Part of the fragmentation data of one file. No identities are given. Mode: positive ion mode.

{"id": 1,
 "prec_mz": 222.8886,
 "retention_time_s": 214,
 "mzs": [58.0659, 91.0549, 119.0495, 135.0443, 163.0393, 164.9302, 178.1229, 179.1259],
 "intensities": [55, 14, 60, 12, 13, 100, 57, 5]}

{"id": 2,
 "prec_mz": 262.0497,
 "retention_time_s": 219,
 "mzs": [198.0076, 216.0177, 216.9014, 217.0197, 221.0233, 234.0282, 239.0336, 240.0354, 257.0442, 262.0495],
 "intensities": [4, 59, 2, 4, 4, 41, 100, 7, 27, 2]}

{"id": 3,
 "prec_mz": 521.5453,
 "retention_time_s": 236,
 "mzs": [126.0248, 136.0620, 170.0746, 185.0981, 223.0506, 223.0627, 229.0881, 348.0717, 434.1524, 469.1251],
 "intensities": [13, 100, 9, 60, 11, 11, 30, 8, 6, 6]}

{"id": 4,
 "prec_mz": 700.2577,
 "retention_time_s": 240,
 "mzs": [136.0619, 219.1056, 262.1522, 348.0709, 366.1410, 456.7256, 457.2268, 486.2421, 569.9524, 605.5941],
 "intensities": [100, 19, 3, 17, 3, 28, 5, 4, 3, 3]}

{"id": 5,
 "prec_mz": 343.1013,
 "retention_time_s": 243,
 "mzs": [223.0378, 230.0786, 258.0733, 273.0840, 275.1002, 298.0798, 300.0951, 301.0794, 326.0745, 343.1013],
 "intensities": [6, 3, 7, 7, 26, 7, 100, 6, 8, 31]}

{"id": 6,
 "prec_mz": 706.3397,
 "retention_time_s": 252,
 "mzs": [129.9504, 136.0755, 181.0603, 251.1023, 279.0983, 495.1730, 498.3080, 560.7806],
 "intensities": [26, 100, 30, 33, 30, 26, 36, 26]}

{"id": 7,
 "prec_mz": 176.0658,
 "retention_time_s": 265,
 "mzs": [103.0186, 112.0234, 121.0287, 128.9510, 130.0339, 133.0384, 135.9456, 142.0436, 144.0447, 149.0237],
 "intensities": [4, 23, 100, 18, 54, 30, 11, 6, 25, 5]}

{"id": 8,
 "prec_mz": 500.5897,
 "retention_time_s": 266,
 "mzs": [110.0717, 223.0357, 223.0467, 229.8322, 234.9789, 237.1368, 318.7638],
 "intensities": [38, 100, 50, 24, 28, 25, 25]}

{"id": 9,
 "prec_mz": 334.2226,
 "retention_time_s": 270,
 "mzs": [66.9257, 76.0400, 95.0863, 121.1013, 187.1488, 194.1125, 223.0505, 223.1701, 243.9648, 264.8601],
 "intensities": [43, 69, 49, 66, 68, 46, 100, 48, 46, 43]}

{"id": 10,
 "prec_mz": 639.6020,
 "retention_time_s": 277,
 "mzs": [137.0580, 187.0719, 223.0309, 223.0455, 261.7481, 609.4846],
 "intensities": [27, 54, 59, 100, 29, 28]}

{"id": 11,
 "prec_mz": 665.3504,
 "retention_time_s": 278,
 "mzs": [120.0809, 199.1077, 223.0201, 223.0317, 227.1026, 417.2602, 510.1306, 588.9539, 620.0884, 657.3079],
 "intensities": [20, 72, 62, 24, 100, 20, 18, 16, 16, 15]}

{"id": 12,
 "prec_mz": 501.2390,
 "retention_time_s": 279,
 "mzs": [100.8819, 136.0759, 137.0794, 177.0873, 178.9060, 303.0753, 324.8695, 421.1630, 482.2353, 499.2627],
 "intensities": [5, 100, 4, 19, 4, 9, 5, 4, 4, 32]}

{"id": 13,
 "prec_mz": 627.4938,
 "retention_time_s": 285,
 "mzs": [219.9675, 223.0566, 223.0669, 317.6555, 438.6690, 619.5790],
 "intensities": [38, 100, 72, 37, 42, 50]}

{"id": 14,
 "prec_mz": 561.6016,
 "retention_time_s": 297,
 "mzs": [120.0810, 179.9077, 191.0975, 223.0675, 223.0789, 365.1895, 468.5361, 523.2623, 528.3053],
 "intensities": [33, 18, 18, 100, 22, 21, 20, 35, 21]}

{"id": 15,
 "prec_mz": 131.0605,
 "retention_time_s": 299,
 "mzs": [84.0451, 88.0762, 89.9403, 90.0557, 97.0080, 109.1169, 122.0193, 131.0605],
 "intensities": [2, 1, 3, 2, 2, 1, 2, 100]}

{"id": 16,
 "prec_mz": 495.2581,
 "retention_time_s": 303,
 "mzs": [104.0534, 110.0717, 118.0865, 223.0325, 223.0459, 305.1355, 323.1467, 422.2150],
 "intensities": [82, 73, 26, 35, 33, 40, 100, 31]}

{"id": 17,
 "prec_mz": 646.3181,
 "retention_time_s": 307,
 "mzs": [173.1286, 201.1231, 213.0872, 219.1342, 229.1192, 259.0927, 296.1245, 314.1347, 326.1703, 441.1980],
 "intensities": [100, 45, 50, 13, 9, 17, 15, 41, 9, 9]}

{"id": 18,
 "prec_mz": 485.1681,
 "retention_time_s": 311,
 "mzs": [146.0355, 180.1019, 194.1183, 223.0592, 223.0709, 224.0920, 252.2412, 340.0836, 387.0862, 485.1679],
 "intensities": [5, 6, 7, 23, 9, 100, 6, 5, 5, 78]}

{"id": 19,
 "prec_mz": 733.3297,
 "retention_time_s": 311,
 "mzs": [155.9425, 165.0544, 182.0818, 201.1233, 223.0311, 223.0460, 223.0566, 224.9802, 227.0322, 235.1079],
 "intensities": [22, 38, 31, 100, 23, 76, 28, 22, 23, 24]}

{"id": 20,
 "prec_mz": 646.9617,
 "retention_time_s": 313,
 "mzs": [223.0310, 223.0435, 223.0543, 240.1343, 242.1135, 401.8806, 455.8249],
 "intensities": [22, 100, 32, 41, 28, 28, 26]}

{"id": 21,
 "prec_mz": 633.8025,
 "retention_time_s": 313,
 "mzs": [187.1080, 223.0336, 331.7187, 376.7345, 388.8100, 445.2993, 451.9680],
 "intensities": [37, 100, 32, 29, 31, 32, 31]}

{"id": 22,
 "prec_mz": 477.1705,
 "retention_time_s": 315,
 "mzs": [140.8479, 223.0612, 223.0720, 224.0919, 225.0949, 316.1226, 389.1024, 419.8578, 447.1580, 477.1702],
 "intensities": [5, 17, 6, 100, 6, 5, 6, 4, 5, 77]}

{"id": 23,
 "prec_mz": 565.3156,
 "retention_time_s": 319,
 "mzs": [81.8757, 86.0971, 107.9125, 189.1235, 195.1093, 219.8515, 389.9998, 472.9378, 547.2467, 548.7557],
 "intensities": [5, 100, 4, 17, 5, 26, 5, 4, 5, 5]}

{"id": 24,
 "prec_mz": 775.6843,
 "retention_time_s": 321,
 "mzs": [182.0815, 199.1077, 201.1236, 223.0331, 223.0466, 227.1031, 235.1078, 467.1878, 700.5358],
 "intensities": [27, 21, 100, 45, 64, 30, 26, 24, 22]}

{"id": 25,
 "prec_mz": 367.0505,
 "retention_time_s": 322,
 "mzs": [119.0496, 227.8919, 254.0394, 258.0342, 267.1415, 270.0343, 272.0494, 286.0287, 300.0440, 331.8175],
 "intensities": [100, 10, 73, 15, 12, 22, 38, 89, 18, 10]}

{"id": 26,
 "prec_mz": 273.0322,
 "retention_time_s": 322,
 "mzs": [74.9507, 79.0026, 113.9640, 165.0000, 196.9900, 208.9898, 215.0006, 227.0004, 232.0060, 250.0166],
 "intensities": [4, 4, 18, 100, 48, 10, 20, 24, 37, 26]}

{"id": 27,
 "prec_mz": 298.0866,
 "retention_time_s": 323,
 "mzs": [50.0478, 111.0023, 193.0173, 211.0279, 223.0317, 223.0453, 229.0385, 234.0438],
 "intensities": [5, 6, 21, 100, 7, 12, 30, 6]}

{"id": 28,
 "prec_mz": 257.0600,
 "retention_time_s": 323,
 "mzs": [61.0874, 79.9374, 80.9484, 135.1338, 142.9955, 175.0068, 193.0177, 211.0279, 212.0312, 229.0386],
 "intensities": [2, 2, 5, 3, 2, 4, 31, 100, 3, 32]}

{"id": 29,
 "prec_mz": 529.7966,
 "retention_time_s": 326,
 "mzs": [86.0971, 118.0869, 143.1179, 215.1397, 220.2388, 225.1235, 231.1709, 261.1151, 283.7938, 405.9328],
 "intensities": [100, 4, 7, 5, 17, 7, 5, 4, 5, 4]}

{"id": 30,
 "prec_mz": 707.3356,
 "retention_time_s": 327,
 "mzs": [146.0601, 187.1446, 188.0706, 223.0345, 223.0492, 251.1031, 280.0092, 302.1153, 581.2301, 619.3342],
 "intensities": [11, 11, 12, 13, 34, 100, 9, 10, 10, 11]}

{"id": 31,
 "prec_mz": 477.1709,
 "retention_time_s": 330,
 "mzs": [220.9676, 220.9803, 224.0918, 394.1283, 431.1459, 438.1589, 447.1603, 447.6618, 468.1667, 477.1707],
 "intensities": [12, 6, 36, 7, 15, 4, 25, 4, 18, 100]}

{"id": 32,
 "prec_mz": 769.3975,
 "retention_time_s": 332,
 "mzs": [183.1494, 187.0712, 204.0978, 211.1443, 223.0242, 240.0982, 298.1397, 325.1864, 326.1716, 414.2349],
 "intensities": [100, 24, 18, 21, 26, 24, 22, 19, 22, 17]}

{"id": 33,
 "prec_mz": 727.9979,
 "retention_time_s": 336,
 "mzs": [165.0548, 182.0811, 199.1080, 201.1234, 216.0662, 223.0542, 235.1084, 251.1033, 263.1022, 284.1358],
 "intensities": [79, 80, 22, 100, 21, 29, 23, 18, 27, 21]}

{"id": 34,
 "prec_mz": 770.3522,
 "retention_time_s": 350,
 "mzs": [165.0552, 182.0815, 201.1238, 212.1033, 223.0299, 223.0430, 227.1033, 230.0777, 277.9796, 515.1916],
 "intensities": [49, 49, 57, 100, 55, 64, 32, 47, 34, 55]}

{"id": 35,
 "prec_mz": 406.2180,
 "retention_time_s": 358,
 "mzs": [62.9822, 244.9454, 276.1514, 315.1237, 325.8938, 363.0457, 370.1973, 388.2071, 406.2177],
 "intensities": [1, 1, 1, 1, 1, 1, 1, 1, 100]}

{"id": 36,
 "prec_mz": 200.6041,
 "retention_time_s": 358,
 "mzs": [88.9690, 121.0683, 128.9510, 135.9456, 146.9614, 148.1153, 149.0994, 153.9559, 158.9616, 182.1359],
 "intensities": [14, 19, 100, 41, 41, 41, 89, 19, 24, 23]}

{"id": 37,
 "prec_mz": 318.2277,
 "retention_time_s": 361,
 "mzs": [50.0486, 52.9080, 59.0422, 76.0399, 76.0881, 213.9850, 219.1650, 223.0466, 231.9951, 250.0055],
 "intensities": [16, 17, 16, 77, 15, 33, 16, 69, 100, 28]}

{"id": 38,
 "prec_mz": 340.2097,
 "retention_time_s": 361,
 "mzs": [182.8679, 220.2652, 228.1474, 262.7637, 265.1767, 282.8356, 320.2304, 322.1988, 340.2096],
 "intensities": [3, 22, 4, 4, 6, 3, 3, 5, 100]}

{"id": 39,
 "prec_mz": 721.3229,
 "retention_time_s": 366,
 "mzs": [113.0716, 161.0745, 189.0694, 211.0212, 223.0476, 231.0436, 244.2401, 265.0313, 288.1375, 678.5824],
 "intensities": [100, 73, 94, 14, 44, 23, 13, 22, 52, 13]}

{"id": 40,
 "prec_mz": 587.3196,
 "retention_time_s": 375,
 "mzs": [86.0971, 104.0533, 203.1388, 217.1372, 223.0730, 223.0837, 237.0382, 307.9722, 406.7356, 476.3188],
 "intensities": [100, 28, 10, 22, 26, 7, 7, 6, 8, 6]}

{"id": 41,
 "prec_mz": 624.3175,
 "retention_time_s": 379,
 "mzs": [151.8620, 191.2006, 223.0496, 223.0600, 302.1490, 335.9084, 358.9430, 379.3056, 387.2380, 497.2789],
 "intensities": [37, 35, 100, 54, 63, 37, 31, 34, 52, 30]}

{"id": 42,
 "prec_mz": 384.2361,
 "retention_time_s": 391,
 "mzs": [223.0514, 223.0676, 223.0788, 248.8176, 280.1794, 309.2043, 346.2621, 357.9476, 384.2358],
 "intensities": [2, 8, 3, 2, 3, 16, 2, 2, 100]}

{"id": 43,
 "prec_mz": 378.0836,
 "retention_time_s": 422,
 "mzs": [92.0347, 100.9013, 123.9231, 161.2088, 180.0601, 195.1639, 221.0903, 223.0422, 223.0544, 378.0797],
 "intensities": [29, 29, 32, 29, 35, 29, 32, 30, 100, 34]}

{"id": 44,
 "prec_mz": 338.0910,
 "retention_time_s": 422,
 "mzs": [182.1360, 216.9652, 230.9808, 234.9757, 244.9966, 248.9913, 259.0123, 277.0228, 320.0799, 338.0905],
 "intensities": [29, 42, 100, 43, 23, 58, 39, 27, 45, 91]}

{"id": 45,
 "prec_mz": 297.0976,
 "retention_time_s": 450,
 "mzs": [82.0093, 186.9922, 189.2098, 219.2321],
 "intensities": [11, 9, 9, 100]}

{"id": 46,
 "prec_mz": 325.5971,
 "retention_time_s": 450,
 "mzs": [82.0257, 149.0991, 182.1362, 194.9383, 230.0414],
 "intensities": [70, 100, 84, 80, 93]}

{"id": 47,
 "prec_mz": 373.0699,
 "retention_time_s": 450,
 "mzs": [220.8789, 270.9756, 295.9703, 299.0064, 305.9905, 308.0068, 317.0176, 322.0234, 324.0021, 350.0538],
 "intensities": [34, 42, 23, 100, 11, 23, 27, 19, 86, 25]}

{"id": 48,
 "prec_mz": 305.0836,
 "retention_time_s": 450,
 "mzs": [54.0820, 113.0596, 140.0164, 230.1210, 265.0807, 281.9547],
 "intensities": [26, 31, 33, 24, 32, 100]}

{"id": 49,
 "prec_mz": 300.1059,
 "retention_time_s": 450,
 "mzs": [65.0465, 89.9347, 92.0972, 113.0476, 151.8573],
 "intensities": [100, 81, 87, 90, 100]}

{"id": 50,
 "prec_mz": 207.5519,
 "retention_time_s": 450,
 "mzs": [57.0707, 84.9603, 102.9707, 115.9644, 125.9868, 143.9969, 149.0599, 159.0072, 159.9968, 165.0460],
 "intensities": [38, 100, 8, 21, 29, 7, 9, 5, 6, 9]}

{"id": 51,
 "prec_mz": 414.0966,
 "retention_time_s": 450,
 "mzs": [220.7572, 270.9752, 299.0062, 305.9910, 308.0071, 317.0168, 322.0220, 324.0017, 347.0176, 350.0529],
 "intensities": [18, 14, 81, 20, 35, 15, 29, 100, 16, 15]}

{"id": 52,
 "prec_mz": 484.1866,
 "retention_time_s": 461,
 "mzs": [77.0282, 83.0499, 181.0262, 219.9069, 219.9460, 259.0045, 303.2653, 336.7093, 355.0343, 411.0972],
 "intensities": [10, 14, 53, 11, 100, 12, 12, 12, 13, 17]}

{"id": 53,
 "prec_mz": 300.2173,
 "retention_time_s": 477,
 "mzs": [62.0783, 88.9348, 142.1336, 193.2012, 201.1915, 223.0500, 223.0612],
 "intensities": [26, 28, 25, 25, 27, 100, 47]}

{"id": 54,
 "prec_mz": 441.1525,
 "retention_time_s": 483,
 "mzs": [73.1016, 78.9817, 112.0365, 119.0493, 204.8601, 219.1138, 259.9555, 441.1523],
 "intensities": [7, 7, 8, 10, 9, 75, 8, 100]}

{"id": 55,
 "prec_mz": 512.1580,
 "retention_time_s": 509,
 "mzs": [53.0494, 140.8299, 182.1055, 195.7769, 254.1508, 471.1313, 472.1349],
 "intensities": [2, 2, 2, 2, 2, 100, 3]}

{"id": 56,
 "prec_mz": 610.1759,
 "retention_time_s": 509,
 "mzs": [83.0499, 259.9097, 419.0317, 475.0976, 493.1073, 523.1171, 541.1280, 541.1741, 559.1379, 564.1447],
 "intensities": [8, 3, 3, 9, 24, 28, 100, 4, 3, 4]}

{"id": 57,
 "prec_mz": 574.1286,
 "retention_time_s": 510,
 "mzs": [303.1016, 467.0530, 477.0396, 485.0651, 493.1070, 495.0501, 523.1177, 533.1024, 541.1281, 551.1118],
 "intensities": [7, 7, 26, 28, 17, 15, 19, 32, 100, 11]}

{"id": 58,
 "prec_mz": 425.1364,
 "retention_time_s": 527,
 "mzs": [90.0847, 112.0488, 276.0073, 283.3293, 313.7256, 356.3460, 362.0185, 363.1194, 365.8081, 399.1762],
 "intensities": [81, 86, 99, 91, 99, 90, 100, 87, 83, 94]}

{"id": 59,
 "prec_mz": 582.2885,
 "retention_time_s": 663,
 "mzs": [162.0302, 183.7900, 215.8306, 217.8302, 223.0856, 223.0982, 235.8830, 279.1357, 315.7139, 522.9290],
 "intensities": [48, 44, 48, 50, 98, 100, 46, 44, 51, 49]}

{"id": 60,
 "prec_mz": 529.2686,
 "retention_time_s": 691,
 "mzs": [57.0707, 187.9026, 213.1031, 214.7640, 214.7769, 217.8041, 227.2014, 241.1779, 258.3254, 461.5167],
 "intensities": [4, 5, 4, 23, 100, 4, 4, 4, 4, 5]}

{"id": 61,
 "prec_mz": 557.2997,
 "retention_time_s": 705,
 "mzs": [65.8981, 83.8990, 99.0173, 304.7311, 313.2748, 402.4215, 545.4787],
 "intensities": [58, 56, 65, 74, 100, 76, 66]}
